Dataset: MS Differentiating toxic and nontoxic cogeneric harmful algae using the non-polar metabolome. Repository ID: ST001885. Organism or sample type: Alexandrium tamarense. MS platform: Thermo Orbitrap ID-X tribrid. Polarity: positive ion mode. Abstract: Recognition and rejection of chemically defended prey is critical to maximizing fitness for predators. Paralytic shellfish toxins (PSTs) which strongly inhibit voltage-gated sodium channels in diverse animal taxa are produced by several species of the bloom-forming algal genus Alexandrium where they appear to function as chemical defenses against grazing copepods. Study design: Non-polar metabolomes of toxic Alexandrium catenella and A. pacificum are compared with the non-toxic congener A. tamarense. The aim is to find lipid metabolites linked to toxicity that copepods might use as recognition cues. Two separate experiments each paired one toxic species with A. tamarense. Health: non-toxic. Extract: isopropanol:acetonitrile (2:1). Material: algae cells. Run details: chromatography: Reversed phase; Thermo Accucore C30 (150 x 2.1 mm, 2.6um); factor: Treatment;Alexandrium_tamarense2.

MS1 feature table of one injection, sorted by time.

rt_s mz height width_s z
51 378.212 2.3e6 7 -
51 343.175 2.1e6 7 -
51 359.206 1.9e6 5 -
51 474.233 1.8e6 7 -
51 532.275 1.7e6 10 -
51 298.165 1.6e6 4 -
51 229.143 1.5e6 5 -
51 235.133 1.5e6 7 -
51 378.249 1.4e6 7 -
51 293.175 1.4e6 8 -
51 179.107 1.3e6 8 -
51 177.127 1.3e6 6 -
51 373.222 1.3e6 4 -
51 181.122 1.2e6 8 -
51 262.165 1.2e6 4 -
51 408.223 1.1e6 6 -
51 215.128 1.0e6 7 -
51 323.149 9.3e5 4 -
51 356.170 8.5e5 5 -
51 326.196 8.4e5 4 -
51 516.244 8.4e5 7 -
51 618.312 8.1e5 10 -
51 394.244 8.1e5 6 -
51 159.117 8.0e5 6 -
51 185.117 7.7e5 5 -
51 377.200 7.6e5 6 -
51 392.192 7.5e5 4 -
51 456.223 7.3e5 7 -
51 446.202 7.2e5 7 -
51 307.154 7.2e5 9 -
51 416.245 7.2e5 5 -
51 446.238 4.4e6 8 1
51 301.165 4.3e6 4 1
51 286.201 4.3e6 6 1
51 341.196 4.0e6 9 -
51 297.170 3.9e6 8 -
51 237.149 3.7e6 6 -
51 327.180 3.3e6 8 1
51 253.143 3.2e6 6 -
51 358.186 3.1e6 6 1
51 476.249 2.9e6 7 -
51 450.270 2.7e6 7 1
51 339.180 2.4e6 8 -
51 342.191 2.2e6 7 -
51 488.249 2.2e6 8 1
51 428.228 2.2e6 9 -
51 414.212 2.0e6 8 -
51 256.154 1.8e6 4 -
51 193.122 1.8e6 6 -
51 347.226 1.5e6 7 -
51 279.159 1.4e6 10 -
51 183.102 1.3e6 7 -
51 273.170 1.0e6 5 -
51 197.117 1.0e6 7 -
51 370.186 9.5e5 7 -
51 351.180 9.3e5 10 -
51 365.195 9.0e5 9 -
51 362.198 8.9e5 3 -
51 548.270 8.5e5 7 -
51 207.102 8.5e5 5 -
51 417.248 8.4e5 4 -
51 246.170 7.9e5 3 -
51 371.170 7.2e5 4 -
52 386.217 4.4e6 7 -
52 320.207 3.8e6 4 -
52 460.254 3.6e6 9 1
52 325.165 2.7e6 6 -
52 219.138 2.5e6 5 -
52 371.206 2.1e6 8 -
52 295.154 2.0e6 8 -
52 369.191 1.9e6 7 -
52 383.206 1.9e6 8 -
52 520.275 1.7e6 10 -
52 306.191 1.6e6 7 -
52 211.133 1.5e6 7 -
52 290.196 1.2e6 6 -
52 460.271 1.2e6 5 -
52 165.091 1.1e6 7 -
52 293.138 1.0e6 5 -
52 385.186 9.8e5 7 -
52 508.312 9.5e5 11 -
52 284.186 9.4e5 6 -
52 155.107 8.5e5 6 -
52 422.275 8.1e5 7 -
52 287.185 7.4e5 6 -
52 376.197 3.8e6 7 -
52 311.185 2.9e6 9 1
52 406.243 2.3e6 9 -
52 348.238 2.1e6 5 -
52 249.149 1.2e6 9 -
52 359.226 1.2e6 9 -
52 173.448 1.1e6 8 -
52 401.236 9.5e5 12 -
52 406.280 9.2e5 19 -
52 323.149 9.2e5 3 -
52 291.159 8.1e5 6 -
52 191.143 7.3e5 4 -
53 416.228 4.7e6 9 1
53 299.185 4.4e6 6 -
53 448.254 4.3e6 12 1
53 372.202 4.0e6 8 -
53 434.238 4.0e6 8 1
53 300.217 3.2e6 5 1
53 213.149 3.2e6 4 -
53 195.138 2.5e6 6 -
53 458.238 2.4e6 9 -
53 370.222 2.3e6 9 -
53 492.280 2.2e6 13 -
53 334.222 2.0e6 6 -
53 356.207 1.9e6 9 -
53 436.254 1.7e6 12 -
53 263.164 1.5e6 10 -
53 576.301 1.4e6 9 -
53 450.233 1.4e6 8 -
53 522.291 1.4e6 8 -
53 528.280 1.3e6 10 -
53 470.238 1.2e6 7 -
53 398.217 1.2e6 10 -
53 413.217 1.1e6 9 -
53 429.248 1.1e6 7 -
53 620.328 8.8e5 14 -
53 363.220 8.1e5 4 -
53 430.243 5.2e6 10 1
53 474.270 4.5e6 13 1
53 316.212 4.1e6 9 -
53 267.159 3.9e6 7 1
53 251.164 3.0e6 6 -
53 502.265 2.0e6 9 -
53 456.259 2.0e6 11 -
53 385.222 1.7e6 11 -
53 534.291 1.6e6 12 -
53 207.138 1.2e6 8 -
53 304.212 1.2e6 11 -
53 415.233 1.0e6 10 -
53 387.221 9.8e5 6 -
53 401.217 9.4e5 8 -
53 373.241 9.0e5 10 -
53 276.181 8.2e5 7 -
53 454.244 7.6e5 4 -
54 444.259 4.6e6 11 1
54 414.249 3.9e6 10 -
54 518.296 3.5e6 12 -
54 342.227 2.8e6 8 -
54 490.265 2.8e6 12 1
54 356.243 2.6e6 7 -
54 233.154 2.3e6 4 -
54 562.322 2.2e6 14 1
54 343.212 2.2e6 8 -
54 560.306 1.9e6 12 -
54 442.243 1.7e6 9 -
54 464.285 1.6e6 12 -
54 243.159 1.6e6 6 -
54 171.149 1.6e6 2 -
54 550.322 1.2e6 15 -
54 489.289 1.2e6 10 -
54 536.307 1.1e6 17 -
54 544.275 1.1e6 9 -
54 562.286 1.1e6 8 -
54 498.270 1.1e6 11 -
54 163.112 1.1e6 8 -
54 602.317 1.1e6 12 -
54 500.249 9.5e5 9 -
54 395.206 9.5e5 12 -
54 312.217 9.4e5 3 -
54 171.102 9.1e5 8 -
54 517.320 8.9e5 20 -
54 574.286 8.5e5 6 -
54 614.317 8.3e5 7 -
54 609.436 8.1e5 3 -
54 566.317 7.8e5 7 -
54 484.254 7.6e5 10 -
55 314.233 5.0e6 4 1
55 490.301 4.7e6 12 1
55 392.264 4.1e6 5 -
55 400.233 4.0e6 10 -
55 504.280 3.7e6 10 1
55 486.270 2.7e6 11 1
55 530.296 2.5e6 14 1
55 472.254 2.4e6 9 1
55 516.280 2.4e6 10 -
55 313.201 2.3e6 9 -
55 470.275 2.1e6 12 -
55 357.227 2.0e6 6 -
55 309.170 1.8e6 11 -
55 384.238 1.8e6 10 -
55 618.348 1.7e6 12 -
55 558.291 1.4e6 11 -
55 381.227 1.3e6 16 -
55 337.201 1.3e6 9 -
55 592.333 1.3e6 13 -
55 492.317 1.3e6 12 -
55 508.275 1.2e6 9 -
55 225.149 1.2e6 8 -
55 412.233 1.2e6 9 -
55 514.265 1.2e6 10 -
55 616.333 1.1e6 11 -
55 503.304 1.0e6 13 -
55 588.302 9.8e5 12 -
55 542.296 9.4e5 14 -
55 422.238 9.1e5 9 -
55 634.343 9.1e5 13 -
55 441.248 8.6e5 17 -
55 454.280 8.2e5 17 -
55 371.243 7.8e5 18 -
55 453.248 7.5e5 7 -
55 340.212 7.5e5 6 -
55 298.173 7.3e5 7 -
55 632.328 7.2e5 13 -
55 335.185 7.1e5 7 -
55 285.170 3.9e6 9 -
55 420.259 3.7e6 12 -
55 462.270 3.5e6 17 1
55 355.212 2.2e6 10 -
55 500.285 2.1e6 12 1
55 546.291 1.8e6 11 1
55 367.211 1.8e6 13 -
55 478.265 1.7e6 9 -
55 590.317 1.6e6 13 -
55 630.348 1.2e6 15 -
55 578.317 1.1e6 10 -
55 646.343 8.6e5 11 -
55 418.261 7.7e5 3 -
55 305.175 7.4e5 5 -
56 209.154 2.9e6 4 -
56 288.217 2.2e6 4 -
56 369.227 2.0e6 9 1
56 379.212 1.1e6 10 -
56 272.222 1.0e6 3 -
56 564.338 1.0e6 15 -
56 411.238 8.6e5 15 -
56 153.091 8.6e5 9 -
56 277.180 8.6e5 12 -
56 249.185 7.7e5 3 -
56 344.243 4.9e6 12 1
56 271.190 4.8e6 4 -
56 316.248 3.7e6 4 -
56 418.280 3.2e6 15 1
56 227.164 2.8e6 4 -
56 323.185 2.1e6 10 -
56 309.206 2.0e6 12 1
56 590.353 1.8e6 18 -
56 399.238 1.6e6 11 -
56 332.243 1.4e6 7 -
56 412.269 1.3e6 14 -
56 600.338 1.2e6 13 -
56 346.259 1.1e6 13 -
56 440.264 1.1e6 9 -
56 390.229 8.9e5 5 -
56 365.196 8.9e5 5 -
57 388.269 5.1e6 17 1
57 400.269 4.9e6 9 1
57 372.238 4.7e6 10 -
57 458.275 4.6e6 10 1
57 386.254 4.6e6 10 1
57 488.285 4.4e6 11 -
57 474.306 4.1e6 16 1
57 432.296 3.6e6 17 1
57 472.290 3.6e6 13 1
57 442.280 3.3e6 12 1
57 502.301 3.3e6 15 -
57 434.275 3.2e6 10 -
57 327.217 3.2e6 9 1
57 281.175 3.2e6 8 -
57 253.180 3.0e6 9 -
57 428.264 2.9e6 13 1
57 486.306 2.8e6 17 -
57 370.259 2.8e6 9 -
57 380.228 2.8e6 3 -
57 506.296 2.8e6 10 1
57 295.190 2.7e6 8 -
57 339.217 2.3e6 12 1
57 544.312 2.2e6 12 -
57 462.306 2.2e6 17 1
57 257.175 2.1e6 4 -
57 398.254 2.1e6 7 -
57 514.301 1.9e6 14 1
57 221.154 1.9e6 4 -
57 279.196 1.8e6 9 -
57 528.317 1.7e6 13 -
57 353.196 1.7e6 10 -
57 397.222 1.6e6 11 -
57 247.169 1.4e6 6 -
57 476.322 1.4e6 25 -
57 572.307 1.4e6 9 -
57 417.268 1.4e6 13 -
57 307.190 1.3e6 10 -
57 586.322 1.3e6 10 -
57 498.306 1.3e6 18 -
57 556.312 1.2e6 9 -
57 302.233 1.2e6 3 -
57 239.164 1.2e6 7 -
57 373.278 1.1e6 6 -
57 426.249 1.0e6 8 -
57 421.263 1.0e6 8 -
57 429.304 9.1e5 18 -
57 480.280 8.9e5 10 -
57 519.299 8.7e5 10 -
57 531.336 8.5e5 13 -
57 584.343 8.3e5 15 -
57 409.258 8.0e5 28 -
57 395.243 7.6e5 14 -
57 423.237 7.6e5 11 -
57 536.343 7.5e5 8 -
57 468.259 7.4e5 4 -
57 321.206 7.4e5 14 -
57 328.248 4.8e6 6 1
57 408.259 3.0e6 5 1
57 265.180 2.1e6 8 -
57 390.285 1.6e6 10 -
57 494.296 1.2e6 9 -
57 362.254 1.2e6 10 -
57 360.274 1.1e6 13 -
57 291.195 8.7e5 15 -
57 387.238 8.0e5 7 -
58 548.307 4.4e6 5 1
58 440.301 1.0e6 19 -
58 674.375 8.5e5 16 -
58 628.369 8.2e5 17 -
58 576.338 2.5e6 8 1
58 574.322 2.1e6 15 -
58 604.333 1.7e6 13 -
58 353.232 1.5e6 14 -
58 606.348 1.5e6 9 -
58 687.441 1.1e6 3 -
58 660.359 1.0e6 14 -
58 553.262 9.8e5 3 -
58 592.369 9.8e5 13 -
58 570.327 9.5e5 19 -
58 648.359 9.1e5 12 -
58 510.343 9.0e5 3 -
58 512.285 8.8e5 13 -
58 540.317 8.8e5 13 -
58 644.364 8.5e5 15 -
58 526.301 8.0e5 13 -
58 425.253 8.0e5 16 -
58 505.320 8.0e5 16 -
59 476.285 4.1e6 14 1
59 532.312 3.2e6 13 1
59 448.290 3.1e6 8 -
59 414.285 3.0e6 18 -
59 685.444 2.7e6 3 -
59 329.196 2.2e6 12 -
59 456.296 2.1e6 16 1
59 560.343 2.1e6 23 1
59 520.312 2.1e6 17 1
59 588.338 1.9e6 14 -
59 572.343 1.8e6 19 -
59 484.290 1.7e6 13 -
59 376.269 1.2e6 10 -
59 616.369 1.1e6 19 -
59 631.457 1.1e6 4 -
59 667.434 1.0e6 3 -
59 620.364 9.8e5 17 -
59 578.353 9.7e5 16 -
59 564.301 9.4e5 15 -
59 662.375 9.1e5 17 -
59 614.354 8.5e5 19 -
59 468.296 8.3e5 15 -
59 545.315 7.9e5 12 -
59 173.448 7.6e5 23 -
59 487.310 7.2e5 19 -
60 223.169 4.8e6 3 1
60 325.201 3.5e6 15 1
60 516.317 3.1e6 16 -
60 384.274 2.6e6 12 1
60 546.327 2.6e6 16 -
60 588.374 2.0e6 8 1
60 534.327 1.9e6 18 -
60 558.327 1.9e6 18 -
60 532.348 1.7e6 23 1
60 506.332 1.3e6 13 -
60 413.253 8.9e5 15 -
60 397.258 8.6e5 16 -
60 660.395 8.4e5 25 -
60 650.375 7.3e5 14 -
60 529.320 7.3e5 6 -
60 241.180 4.8e6 4 -
60 444.296 4.6e6 16 -
60 286.238 3.2e6 3 -
60 478.301 2.0e6 12 -
60 602.354 1.6e6 15 -
60 367.248 1.6e6 14 -
60 604.369 1.6e6 19 1
60 426.285 1.5e6 18 -
60 293.211 1.3e6 10 -
60 556.348 1.3e6 20 -
60 329.232 1.0e6 4 -
60 488.302 9.8e5 3 -
61 365.233 1.0e6 14 -
61 363.220 8.3e5 5 -
61 385.258 8.1e5 18 -
61 342.264 4.5e6 7 1
61 390.249 4.4e6 17 1
61 235.169 2.1e6 8 -
61 199.181 1.2e6 3 -
62 386.290 4.8e6 12 1
62 341.232 4.5e6 4 1
62 358.259 3.8e6 14 -
62 548.343 1.4e6 18 -
62 261.185 1.3e6 6 -
